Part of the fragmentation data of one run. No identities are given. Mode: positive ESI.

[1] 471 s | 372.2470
m/z | rel_int
372.250 | 1000
370.245 | 72
369.753 | 77
348.232 | 70
335.154 | 83
309.142 | 89
291.128 | 83
285.229 | 89
277.000 | 70
264.144 | 100
259.055 | 81
219.134 | 70
205.077 | 98
165.079 | 72
159.969 | 69
132.057 | 73
117.066 | 73
107.066 | 64

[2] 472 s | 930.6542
m/z | rel_int
930.653 | 1000
928.645 | 53
889.433 | 39
840.976 | 40
777.818 | 44
720.453 | 68
719.465 | 309
718.479 | 169
562.771 | 42
561.417 | 49
518.362 | 38
508.291 | 61
507.287 | 106
348.332 | 40
313.273 | 41
273.176 | 58
226.954 | 38
150.095 | 51

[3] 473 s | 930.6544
m/z | rel_int
930.654 | 1000
927.586 | 25
920.936 | 27
721.465 | 44
720.463 | 61
719.632 | 26
719.472 | 267
718.470 | 240
716.497 | 25
639.200 | 25
508.286 | 68
507.386 | 27
507.286 | 160
500.230 | 32
492.368 | 30
369.051 | 28
356.346 | 28
351.224 | 25

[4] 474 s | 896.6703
m/z | rel_int
896.672 | 1000
894.647 | 108
862.421 | 75
820.725 | 84
806.804 | 77
687.537 | 94
686.485 | 169
685.478 | 226
684.553 | 84
684.497 | 281
619.270 | 84
473.298 | 246
435.275 | 75
409.155 | 73
350.896 | 73
345.200 | 122
275.191 | 78
143.080 | 80

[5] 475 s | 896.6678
m/z | rel_int
896.669 | 1000
894.660 | 54
884.183 | 37
882.468 | 45
779.769 | 43
763.476 | 34
733.405 | 36
687.527 | 34
687.487 | 48
686.485 | 85
685.480 | 278
684.491 | 125
475.348 | 36
474.309 | 58
473.296 | 110
336.197 | 43
321.929 | 35
293.193 | 34

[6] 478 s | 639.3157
m/z | rel_int
639.317 | 1000
636.461 | 100
635.462 | 140
611.306 | 24
596.335 | 66
595.324 | 92
594.318 | 32
592.281 | 24
580.315 | 27
567.289 | 63
566.288 | 145
565.287 | 25
522.290 | 43
494.265 | 26
479.238 | 47
465.221 | 34
421.236 | 29
331.217 | 32

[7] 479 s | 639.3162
m/z | rel_int
639.316 | 1000
636.460 | 69
635.458 | 50
596.328 | 67
595.328 | 313
594.313 | 60
580.292 | 48
579.300 | 109
567.292 | 130
566.287 | 351
565.284 | 80
537.261 | 48
523.308 | 71
522.301 | 85
477.256 | 51
476.261 | 57
465.225 | 161
421.241 | 110

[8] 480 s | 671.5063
m/z | rel_int
671.505 | 1000
669.416 | 137
659.926 | 66
651.375 | 83
635.748 | 65
624.785 | 74
623.383 | 69
603.464 | 66
548.957 | 61
509.462 | 89
501.375 | 61
496.786 | 69
493.394 | 69
373.111 | 78
361.243 | 65
212.201 | 69
158.964 | 89
137.062 | 61

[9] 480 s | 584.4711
m/z | rel_int
584.469 | 724
581.306 | 170
567.445 | 204
564.279 | 142
555.289 | 129
522.771 | 117
509.249 | 117
444.228 | 123
402.857 | 137
372.228 | 224
371.226 | 1000
328.202 | 145
325.237 | 134
320.866 | 117
307.301 | 134
178.110 | 120
177.117 | 168
163.141 | 142

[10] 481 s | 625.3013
m/z | rel_int
625.301 | 1000
593.269 | 8
566.283 | 35
565.279 | 71
554.281 | 15
553.273 | 62
552.271 | 120
551.259 | 13
537.246 | 21
533.254 | 20
503.240 | 11
495.267 | 9
494.266 | 8
493.257 | 33
480.246 | 35
479.242 | 63
465.223 | 25
415.265 | 9

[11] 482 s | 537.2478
m/z | rel_int
537.247 | 1000
523.491 | 50
511.267 | 46
510.249 | 131
509.254 | 295
508.202 | 52
495.766 | 52
454.938 | 48
450.205 | 53
438.242 | 67
437.232 | 178
435.208 | 53
435.173 | 58
424.242 | 45
421.195 | 100
406.179 | 46
393.206 | 51
327.200 | 50

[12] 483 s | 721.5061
m/z | rel_int
721.506 | 1000
634.840 | 77
633.131 | 71
607.431 | 79
600.207 | 76
563.787 | 73
535.264 | 68
514.080 | 65
485.797 | 74
466.304 | 80
448.285 | 68
405.326 | 68
391.202 | 66
365.344 | 93
321.247 | 73
311.150 | 62
249.166 | 70
218.195 | 76

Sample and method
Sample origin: Cyanobacteria
Acquired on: maXis
Preparation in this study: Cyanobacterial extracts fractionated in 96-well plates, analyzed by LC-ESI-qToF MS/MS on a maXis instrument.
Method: LC-ESI-qToF MS/MS, maXis
Data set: Cyanobacteria
